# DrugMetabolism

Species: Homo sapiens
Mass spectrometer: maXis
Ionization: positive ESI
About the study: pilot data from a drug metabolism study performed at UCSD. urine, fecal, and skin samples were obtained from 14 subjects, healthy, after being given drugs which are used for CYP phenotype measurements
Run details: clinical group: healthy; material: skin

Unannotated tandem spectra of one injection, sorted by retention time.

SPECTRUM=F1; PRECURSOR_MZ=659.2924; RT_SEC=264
ProductMz             relative abundance
337.104               22
345.180               100
346.185               15
END

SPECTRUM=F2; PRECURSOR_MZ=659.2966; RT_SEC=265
ProductMz             relative abundance
120.037               11
169.141               10
177.110               10
288.114               8
318.202               12
319.162               16
331.144               9
337.102               41
338.110               10
344.185               10
345.182               100
346.185               32
347.169               16
349.199               9
357.145               12
420.265               9
473.342               9
509.248               10
627.344               9
641.389               10
657.039               8
657.333               15
END

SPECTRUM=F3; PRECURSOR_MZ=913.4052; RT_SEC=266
ProductMz             relative abundance
228.110               9
260.145               8
276.199               8
331.138               11
413.205               11
415.216               16
438.209               10
460.738               10
614.248               10
621.415               8
674.423               15
691.267               9
703.383               10
793.357               11
853.353               14
893.518               9
909.536               10
910.475               14
910.585               10
911.404               19
911.469               14
913.395               100
END

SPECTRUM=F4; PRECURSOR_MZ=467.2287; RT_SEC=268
ProductMz             relative abundance
125.057               7
133.080               7
151.104               7
157.088               7
179.116               8
209.114               7
209.157               7
211.101               8
233.083               10
257.815               9
262.222               8
269.125               7
269.213               7
351.125               8
407.208               7
424.268               8
447.315               11
448.169               8
465.246               9
465.287               8
465.309               7
467.231               100
END

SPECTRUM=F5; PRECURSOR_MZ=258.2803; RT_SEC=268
ProductMz             relative abundance
97.098                8
122.101               5
135.116               9
137.090               4
144.098               5
177.938               9
179.088               9
184.075               9
185.058               8
191.030               4
203.009               9
209.051               5
210.988               5
211.014               5
215.921               5
218.093               7
221.189               5
240.260               6
250.162               5
258.278               100
END

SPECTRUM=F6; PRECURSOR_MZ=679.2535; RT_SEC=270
ProductMz             relative abundance
337.105               100
338.107               15
365.137               48
366.139               16
END

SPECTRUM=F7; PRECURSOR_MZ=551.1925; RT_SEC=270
ProductMz             relative abundance
105.032               6
149.058               100
150.062               11
163.075               5
193.084               29
341.105               6
365.147               5
548.372               14
549.318               8
549.357               9
END

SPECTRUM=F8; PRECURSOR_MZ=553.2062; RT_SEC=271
ProductMz             relative abundance
89.056                3
105.028               2
113.056               2
149.057               14
150.062               3
177.115               3
193.081               8
197.097               2
223.136               2
259.152               2
289.184               3
301.839               2
333.103               7
451.234               3
493.243               2
550.614               2
550.670               3
551.259               2
551.318               19
551.574               8
551.649               5
553.205               100
END

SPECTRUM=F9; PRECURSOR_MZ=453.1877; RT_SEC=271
ProductMz             relative abundance
149.057               3
155.068               2
163.123               2
163.149               3
167.143               2
205.016               2
217.104               4
237.118               3
248.148               2
249.112               2
252.132               2
280.259               2
285.113               2
290.180               2
303.169               2
313.186               2
317.205               3
362.214               2
371.189               3
451.184               2
451.509               2
453.188               100
END

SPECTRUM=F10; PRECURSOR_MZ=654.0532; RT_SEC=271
ProductMz             relative abundance
337.105               100
338.108               21
652.044               4
652.395               8
654.050               45
END

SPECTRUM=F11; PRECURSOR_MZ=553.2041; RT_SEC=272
ProductMz             relative abundance
89.055                2
106.045               2
121.064               1
149.057               2
166.089               3
177.113               2
293.210               1
333.094               7
367.247               2
388.305               3
431.170               2
493.246               1
544.304               1
550.066               2
550.649               1
550.987               1
551.068               1
551.321               21
551.382               2
551.571               7
551.649               8
553.205               100
END

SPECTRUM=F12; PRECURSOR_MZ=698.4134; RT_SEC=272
ProductMz             relative abundance
144.072               3
166.087               6
168.106               3
177.108               5
188.103               4
191.105               3
232.125               5
247.207               4
254.140               4
291.232               4
353.201               3
399.176               13
399.255               3
400.180               3
451.222               4
691.086               4
695.409               3
695.452               4
696.075               7
696.426               21
696.764               21
698.411               100
END

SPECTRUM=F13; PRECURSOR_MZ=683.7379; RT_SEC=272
ProductMz             relative abundance
133.084               11
144.075               3
166.089               5
177.109               6
188.099               3
254.139               5
333.714               4
337.106               12
338.111               12
365.137               11
366.141               17
367.145               4
407.203               6
451.231               4
676.073               4
676.417               3
680.463               8
681.400               8
681.462               4
681.746               24
682.081               18
683.736               100
END

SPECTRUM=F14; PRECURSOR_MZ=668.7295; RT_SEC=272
ProductMz             relative abundance
87.038                2
89.056                3
102.061               2
124.079               2
127.146               2
131.065               2
133.085               6
144.074               3
166.089               5
177.110               3
188.101               5
210.118               2
221.135               2
232.132               2
247.209               3
287.160               2
333.221               3
365.143               3
451.230               2
666.724               7
667.064               14
668.726               100
END

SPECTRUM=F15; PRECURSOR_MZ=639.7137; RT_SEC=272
ProductMz             relative abundance
89.054                11
124.077               3
133.080               10
144.074               4
166.089               4
177.109               5
210.113               3
232.129               4
247.206               3
254.144               4
291.232               6
297.167               8
337.102               3
365.137               25
366.148               5
451.230               4
636.436               5
637.368               12
637.419               3
637.715               11
638.053               14
639.709               100
END

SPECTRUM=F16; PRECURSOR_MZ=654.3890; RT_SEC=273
ProductMz             relative abundance
89.055                8
133.083               13
144.074               6
166.089               5
177.109               6
210.113               3
221.139               2
232.125               2
254.139               2
291.231               3
311.201               4
337.101               3
353.173               3
365.140               3
408.210               2
495.259               3
646.722               2
647.060               3
652.046               8
652.390               18
652.728               12
654.385               100
END

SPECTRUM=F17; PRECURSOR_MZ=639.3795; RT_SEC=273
ProductMz             relative abundance
85.096                3
89.055                7
133.083               14
144.076               2
146.092               3
163.072               3
166.086               5
177.109               8
221.139               3
232.131               3
254.141               3
297.166               9
311.201               3
333.218               2
365.135               18
366.139               3
407.204               3
451.232               3
636.432               5
637.365               16
637.711               15
639.374               100
END

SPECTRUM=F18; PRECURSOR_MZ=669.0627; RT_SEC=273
ProductMz             relative abundance
85.096                5
89.055                7
117.088               5
133.084               9
146.092               3
166.087               6
168.108               3
177.108               4
188.108               3
247.206               3
291.227               3
311.198               3
365.138               3
391.240               3
407.206               3
495.250               3
661.726               6
666.432               3
666.721               5
667.068               15
667.400               18
669.059               100
END

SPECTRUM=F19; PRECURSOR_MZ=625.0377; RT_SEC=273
ProductMz             relative abundance
622.029               100
622.695               4
623.032               23
625.033               23
END

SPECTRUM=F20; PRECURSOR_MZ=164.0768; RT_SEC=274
ProductMz             relative abundance
105.029               100
106.033               11
164.077               37
END

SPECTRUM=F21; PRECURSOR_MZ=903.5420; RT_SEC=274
ProductMz             relative abundance
85.096                1
133.084               1
175.093               1
177.108               1
221.137               1
222.144               1
232.127               1
247.201               1
291.232               2
335.261               1
451.230               1
495.260               1
727.434               1
860.505               1
870.532               1
871.029               1
882.029               1
899.588               2
900.534               4
901.053               10
901.560               9
903.538               100
END

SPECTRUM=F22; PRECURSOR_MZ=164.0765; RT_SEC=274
ProductMz             relative abundance
105.029               100
106.032               13
164.076               30
END

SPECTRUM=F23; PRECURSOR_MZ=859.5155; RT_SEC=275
ProductMz             relative abundance
89.055                2
131.068               1
133.084               3
175.093               1
177.112               3
188.103               2
210.116               1
232.130               1
247.206               2
265.167               1
291.234               2
333.219               1
365.135               1
451.227               1
826.508               1
827.012               2
848.511               1
856.506               3
856.556               1
857.034               16
857.534               17
859.512               100
END

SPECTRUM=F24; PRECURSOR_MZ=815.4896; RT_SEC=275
ProductMz             relative abundance
89.055                2
133.083               4
155.097               1
166.088               1
175.095               1
177.111               4
188.102               1
199.121               1
221.137               3
247.205               2
254.142               1
265.167               2
291.232               3
309.190               1
451.228               1
782.984               1
804.498               1
805.006               1
812.476               4
813.004               15
813.508               14
815.486               100
END

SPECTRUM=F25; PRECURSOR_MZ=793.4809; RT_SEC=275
ProductMz             relative abundance
87.038                1
89.055                5
131.068               1
133.083               6
165.089               1
175.095               1
177.110               6
199.124               2
221.138               3
243.150               2
247.206               2
254.142               1
265.166               2
273.218               1
291.232               5
309.189               1
782.476               1
782.983               1
790.469               5
790.990               16
791.494               15
793.473               100
END

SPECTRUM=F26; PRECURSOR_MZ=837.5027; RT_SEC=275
ProductMz             relative abundance
89.055                3
117.086               1
133.082               6
166.087               1
177.112               2
188.100               2
210.113               2
221.137               2
232.129               1
247.208               1
265.163               1
291.235               3
292.234               2
335.251               1
355.725               1
804.491               1
804.998               2
833.559               1
834.489               6
835.018               11
835.523               15
837.499               100
END

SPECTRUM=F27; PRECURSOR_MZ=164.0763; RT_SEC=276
ProductMz             relative abundance
105.029               100
106.033               12
164.077               30
END

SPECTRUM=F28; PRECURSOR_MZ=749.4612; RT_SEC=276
ProductMz             relative abundance
87.039                11
89.055                34
117.085               7
131.068               7
133.083               57
155.097               19
165.090               11
175.095               10
177.111               74
188.103               7
199.124               21
221.138               32
243.151               18
247.204               12
265.164               21
291.232               33
292.237               9
716.447               8
738.960               12
746.435               31
746.966               100
747.470               82
END

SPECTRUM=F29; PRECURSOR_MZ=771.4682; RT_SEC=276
ProductMz             relative abundance
87.040                2
89.054                4
124.077               1
131.068               1
133.083               7
155.097               2
166.087               2
175.094               1
177.109               6
188.103               2
199.125               2
221.138               4
243.152               2
247.204               2
265.165               2
291.231               3
760.472               1
760.967               1
768.452               4
768.981               15
769.481               11
771.461               100
END

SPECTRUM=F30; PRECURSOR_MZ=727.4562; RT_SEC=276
ProductMz             relative abundance
87.039                18
89.054                46
131.067               12
133.082               92
144.074               11
155.098               16
165.088               16
175.094               14
177.111               71
199.125               27
221.138               52
243.149               29
247.204               20
265.164               31
291.234               44
292.236               10
309.191               14
716.443               13
716.944               13
724.424               40
724.954               100
725.457               97
END

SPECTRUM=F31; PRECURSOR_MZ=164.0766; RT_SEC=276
ProductMz             relative abundance
105.029               100
106.032               9
164.076               36
END

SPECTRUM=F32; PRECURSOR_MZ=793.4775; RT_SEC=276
ProductMz             relative abundance
89.055                4
124.076               2
133.084               7
144.073               1
146.091               1
177.111               2
199.128               1
210.116               2
221.138               3
243.151               1
247.204               2
265.161               1
291.233               3
292.234               1
311.203               1
750.425               2
750.926               1
760.469               2
790.468               4
790.991               14
791.495               12
793.474               100
END

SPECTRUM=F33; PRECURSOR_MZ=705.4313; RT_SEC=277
ProductMz             relative abundance
133.082               4
365.136               100
366.140               20
702.944               8
703.445               6
705.422               55
END

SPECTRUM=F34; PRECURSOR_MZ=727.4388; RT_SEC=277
ProductMz             relative abundance
87.040                2
89.055                4
133.083               6
155.095               1
166.089               1
177.111               5
188.102               1
199.124               1
209.116               1
210.116               1
221.138               3
243.151               1
247.205               2
265.163               1
291.234               3
292.236               1
716.445               1
716.943               1
724.422               3
724.955               13
725.460               9
727.435               100
END

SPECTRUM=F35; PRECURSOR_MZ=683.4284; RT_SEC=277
ProductMz             relative abundance
87.039                15
89.055                45
121.062               12
124.077               18
133.083               100
146.091               15
155.097               26
165.090               14
177.110               67
199.125               20
221.138               45
243.151               30
247.208               17
265.164               22
291.232               42
365.135               23
366.141               20
672.422               14
672.921               12
680.401               30
680.928               88
681.432               86
END

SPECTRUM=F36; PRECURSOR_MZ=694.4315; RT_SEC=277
ProductMz             relative abundance
89.055                47
133.083               100
144.072               30
166.089               42
177.112               60
188.101               31
210.116               22
221.137               16
232.129               27
247.204               31
254.141               33
289.189               23
291.234               47
311.202               26
333.217               30
355.226               20
407.205               21
451.233               31
495.261               18
691.398               57
691.896               43
694.430               54
END

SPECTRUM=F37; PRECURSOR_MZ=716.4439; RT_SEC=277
ProductMz             relative abundance
89.055                100
133.083               90
144.075               34
166.087               27
175.096               29
177.111               59
188.101               29
210.117               32
221.137               30
254.141               46
276.160               27
291.233               42
333.217               29
355.228               26
407.204               27
451.231               49
495.261               26
712.913               25
713.409               51
713.912               61
714.927               25
716.445               47
END

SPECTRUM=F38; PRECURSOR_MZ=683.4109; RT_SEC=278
ProductMz             relative abundance
87.039                1
89.055                4
133.082               6
155.097               2
165.090               1
177.111               5
199.124               2
210.115               1
221.138               4
243.151               2
247.206               2
265.162               1
291.231               3
335.258               1
365.138               1
366.142               1
672.419               2
672.920               1
680.400               3
680.929               12
681.432               9
683.408               100
END

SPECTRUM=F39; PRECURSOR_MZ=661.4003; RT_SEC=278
ProductMz             relative abundance
85.096                1
89.055                3
121.061               1
124.077               1
133.083               5
155.096               2
165.088               2
177.111               4
188.101               1
199.124               2
221.138               2
243.151               2
247.207               2
265.165               1
291.233               3
365.140               1
650.408               1
650.904               1
658.390               3
658.916               8
659.417               6
661.396               100
END

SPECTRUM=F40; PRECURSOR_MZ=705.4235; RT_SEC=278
ProductMz             relative abundance
87.040                1
89.055                4
121.063               1
131.068               1
133.082               6
177.111               3
188.105               1
199.124               3
210.114               1
221.138               2
247.206               2
265.167               1
291.230               3
365.136               10
366.140               3
407.204               1
694.435               1
694.932               1
702.415               2
702.940               11
703.443               8
705.421               100
END

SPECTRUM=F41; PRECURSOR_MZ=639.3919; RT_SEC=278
ProductMz             relative abundance
85.096                1
89.055                4
121.062               1
124.079               1
133.083               6
155.095               1
165.090               2
177.111               6
199.124               3
209.114               1
221.137               2
243.149               1
247.204               2
265.166               1
291.231               3
339.155               1
628.389               2
628.893               1
636.374               3
636.903               8
637.405               5
639.383               100
END

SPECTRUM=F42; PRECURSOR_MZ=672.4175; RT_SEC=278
ProductMz             relative abundance
85.095                24
87.040                29
89.055                46
133.083               100
166.088               32
177.110               92
188.101               46
210.114               44
232.132               25
247.207               36
254.143               39
291.231               60
311.202               34
333.719               44
407.205               34
451.228               37
639.381               27
668.890               36
669.385               61
669.889               63
670.387               26
672.413               44
END

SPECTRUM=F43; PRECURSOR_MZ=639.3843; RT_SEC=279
ProductMz             relative abundance
85.096                1
87.038                1
89.054                2
127.145               1
131.067               1
133.083               5
144.074               1
155.097               1
165.088               1
177.111               4
199.123               2
221.137               3
243.151               2
247.206               2
265.164               1
291.231               2
628.392               2
628.894               1
636.370               3
636.902               10
637.406               8
639.382               100
END

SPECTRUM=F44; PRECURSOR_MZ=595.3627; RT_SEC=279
ProductMz             relative abundance
85.097                1
87.040                1
89.055                4
121.059               1
133.083               6
155.097               2
165.088               2
166.090               1
177.111               5
199.126               2
221.138               3
243.153               1
247.207               2
265.166               1
291.229               2
292.234               1
584.363               1
584.869               1
592.348               4
592.872               4
593.377               4
595.356               100
END

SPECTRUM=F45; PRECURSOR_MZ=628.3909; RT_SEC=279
ProductMz             relative abundance
89.055                78
127.145               26
133.083               100
166.087               47
177.111               56
188.103               59
210.116               36
247.208               21
254.143               33
276.156               31
291.231               33
311.204               23
333.217               31
407.203               23
451.227               29
595.364               18
603.343               18
624.864               43
625.356               91
625.861               49
626.352               31
628.389               27
END

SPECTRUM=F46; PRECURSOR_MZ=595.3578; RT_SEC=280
ProductMz             relative abundance
89.055                3
102.062               1
133.083               5
144.074               1
155.097               2
165.091               1
166.089               1
177.110               4
199.125               1
221.137               3
243.150               1
247.205               2
254.145               1
265.163               1
291.232               2
521.293               1
584.367               3
584.866               1
592.347               3
592.878               7
593.379               5
595.356               100
END

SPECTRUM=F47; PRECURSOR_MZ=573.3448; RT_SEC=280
ProductMz             relative abundance
85.096                1
89.054                4
121.062               1
124.079               1
133.082               5
165.087               2
177.110               4
199.126               1
209.116               1
210.117               1
221.139               2
243.152               1
247.204               2
291.232               2
562.353               1
562.855               2
570.333               3
570.666               1
570.860               3
571.004               1
571.356               2
573.343               100
END

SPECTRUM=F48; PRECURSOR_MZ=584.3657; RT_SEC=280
ProductMz             relative abundance
85.095                25
89.056                60
133.082               100
144.073               34
165.088               17
166.089               47
177.112               54
188.103               24
221.141               15
247.205               19
291.231               43
311.201               19
333.716               16
355.226               13
407.200               21
451.230               20
495.259               21
539.277               16
581.332               56
581.824               19
582.330               42
584.365               15
END

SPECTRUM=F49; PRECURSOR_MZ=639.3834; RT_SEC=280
ProductMz             relative abundance
89.055                3
121.063               1
133.082               4
155.098               2
166.091               2
177.111               3
199.125               1
221.136               2
232.130               1
243.154               2
247.202               1
265.165               1
291.231               3
335.253               1
407.207               1
451.229               2
628.388               1
628.894               2
636.378               2
636.902               7
637.407               8
639.382               100
END

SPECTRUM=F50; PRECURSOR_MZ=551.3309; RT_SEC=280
ProductMz             relative abundance
85.096                1
89.055                3
121.060               2
124.078               1
133.082               5
146.092               1
155.096               1
165.091               1
177.110               5
199.122               1
209.116               1
221.136               2
243.149               1
247.204               1
291.231               1
477.273               2
540.339               2
540.837               1
548.321               5
548.849               3
549.349               3
551.330               100
END

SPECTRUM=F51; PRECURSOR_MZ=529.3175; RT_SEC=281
ProductMz             relative abundance
85.098                2
89.056                4
121.061               1
133.082               5
155.096               1
165.092               1
166.088               1
175.094               1
177.108               5
183.173               1
188.100               1
199.124               1
210.115               1
221.136               2
291.231               1
518.328               2
526.307               3
526.646               2
526.818               4
526.976               1
527.338               3
529.316               100
END

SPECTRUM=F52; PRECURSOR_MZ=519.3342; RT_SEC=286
ProductMz             relative abundance
517.371               100
519.333               62
END

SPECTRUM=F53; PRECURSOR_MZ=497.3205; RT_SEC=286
ProductMz             relative abundance
85.096                2
89.054                8
99.116                1
102.065               1
113.129               2
124.076               1
133.083               8
134.086               2
155.100               1
166.089               1
177.110               6
221.138               1
265.167               1
301.273               1
327.200               3
479.342               1
486.326               1
494.311               4
494.814               2
495.312               2
495.382               3
497.320               100
END

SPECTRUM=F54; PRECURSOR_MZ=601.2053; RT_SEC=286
ProductMz             relative abundance
89.054                2
133.082               2
177.112               1
213.215               1
233.076               3
234.078               1
261.109               1
265.165               1
301.210               1
305.253               1
365.137               2
381.097               7
382.094               2
421.135               1
479.170               3
550.322               1
583.444               2
597.387               2
598.380               1
599.352               1
599.397               1
601.206               100
END

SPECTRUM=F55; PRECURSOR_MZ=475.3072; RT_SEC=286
ProductMz             relative abundance
473.345               100
475.306               57
END

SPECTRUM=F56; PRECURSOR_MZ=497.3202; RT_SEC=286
ProductMz             relative abundance
85.096                3
89.054                5
102.064               1
133.082               8
144.078               1
155.097               1
166.088               1
177.111               5
188.100               1
210.118               1
221.138               2
327.202               2
328.203               1
395.225               1
395.727               1
486.325               1
486.824               1
494.313               3
494.812               2
495.310               2
495.389               2
497.320               100
END

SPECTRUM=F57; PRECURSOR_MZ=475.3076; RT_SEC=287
ProductMz             relative abundance
473.345               100
475.307               75
END

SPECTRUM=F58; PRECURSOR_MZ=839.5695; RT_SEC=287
ProductMz             relative abundance
835.615               2
836.631               1
837.540               1
839.570               100
END

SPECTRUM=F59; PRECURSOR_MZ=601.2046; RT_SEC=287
ProductMz             relative abundance
87.038                1
133.080               1
177.113               2
209.113               1
233.075               5
234.085               1
261.109               1
302.230               1
365.138               2
381.093               7
382.106               2
421.117               1
479.172               5
480.170               1
524.805               1
584.440               1
596.395               1
597.385               2
598.394               1
598.484               1
599.365               1
601.204               100
END

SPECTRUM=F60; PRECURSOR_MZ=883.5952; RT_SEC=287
ProductMz             relative abundance
227.130               1
879.623               1
880.652               1
881.640               1
883.596               100
END

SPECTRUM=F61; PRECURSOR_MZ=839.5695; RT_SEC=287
ProductMz             relative abundance
835.611               2
836.627               1
837.559               1
839.570               100
END

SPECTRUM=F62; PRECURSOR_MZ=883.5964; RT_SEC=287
ProductMz             relative abundance
879.642               1
880.647               1
883.596               100
END

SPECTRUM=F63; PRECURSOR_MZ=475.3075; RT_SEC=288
ProductMz             relative abundance
89.055                3
133.084               5
472.297               4
473.345               59
475.307               100
END
